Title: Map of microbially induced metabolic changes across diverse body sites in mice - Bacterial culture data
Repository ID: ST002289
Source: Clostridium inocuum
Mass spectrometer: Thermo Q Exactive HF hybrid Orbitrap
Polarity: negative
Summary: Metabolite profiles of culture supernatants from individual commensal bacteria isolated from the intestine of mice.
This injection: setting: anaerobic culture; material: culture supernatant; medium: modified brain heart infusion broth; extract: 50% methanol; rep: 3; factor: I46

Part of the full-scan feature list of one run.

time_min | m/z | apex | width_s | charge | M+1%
5.22 | 134.864 | 1.4e5 | 25 | - | -
5.23 | 200.067 | 1.9e5 | 7 | 1 | 5
5.23 | 157.871 | 1.4e5 | 16 | - | -
5.23 | 170.056 | 1.2e5 | 7 | - | -
5.28 | 242.077 | 5.7e5 | 10 | 1 | 9
5.28 | 129.019 | 1.3e5 | 5 | 1 | 4
5.30 | 173.008 | 3.4e5 | 5 | 1 | 5
5.36 | 192.928 | 2.0e5 | 54 | 1 | 3
5.36 | 146.923 | 1.9e5 | 54 | - | -
5.36 | 218.066 | 1.5e5 | 6 | 1 | 8
5.40 | 112.051 | 2.1e5 | 5 | 1 | 3
5.41 | 184.072 | 1.9e5 | 6 | 1 | 6
5.42 | 157.871 | 6.1e5 | 8 | 1 | 1
5.42 | 214.082 | 4.4e5 | 5 | 1 | 8
5.44 | 395.192 | 2.3e5 | 5 | 1 | 18
5.45 | 201.051 | 5.2e5 | 6 | 1 | 6
5.49 | 201.821 | 4.3e5 | 6 | - | -
5.49 | 80.916 | 3.6e5 | 6 | - | -
5.49 | 78.919 | 3.1e5 | 6 | - | -
5.49 | 199.823 | 3.1e5 | 8 | - | -
5.49 | 178.814 | 1.5e5 | 7 | - | -
5.49 | 203.819 | 1.3e5 | 8 | - | -
5.49 | 222.764 | 1.3e5 | 4 | - | -
5.50 | 356.127 | 1.3e5 | 6 | 1 | 15
5.50 | 270.750 | 1.2e5 | 6 | - | -
5.51 | 243.061 | 6.4e5 | 5 | 1 | 10
5.54 | 351.092 | 3.1e5 | 6 | 1 | 13
5.56 | 330.103 | 9.2e5 | 68 | 1 | 9
5.56 | 256.093 | 3.5e5 | 5 | 1 | 9
5.58 | 214.082 | 6.9e5 | 5 | 1 | 9
5.58 | 243.170 | 3.5e5 | 4 | 1 | 12
5.58 | 184.072 | 2.9e5 | 6 | 1 | 6
5.61 | 167.020 | 2.3e5 | 5 | 1 | 4
5.64 | 126.935 | 1.2e5 | 5 | - | -
5.70 | 155.873 | 1.1e6 | 22 | 1 | 1
5.70 | 180.878 | 4.0e5 | 19 | 1 | 2
5.70 | 181.071 | 3.9e5 | 15 | - | -
5.70 | 247.808 | 3.8e5 | 37 | 1 | 1
5.70 | 159.869 | 1.6e5 | 21 | - | -
5.75 | 91.003 | 4.6e5 | 25 | - | -
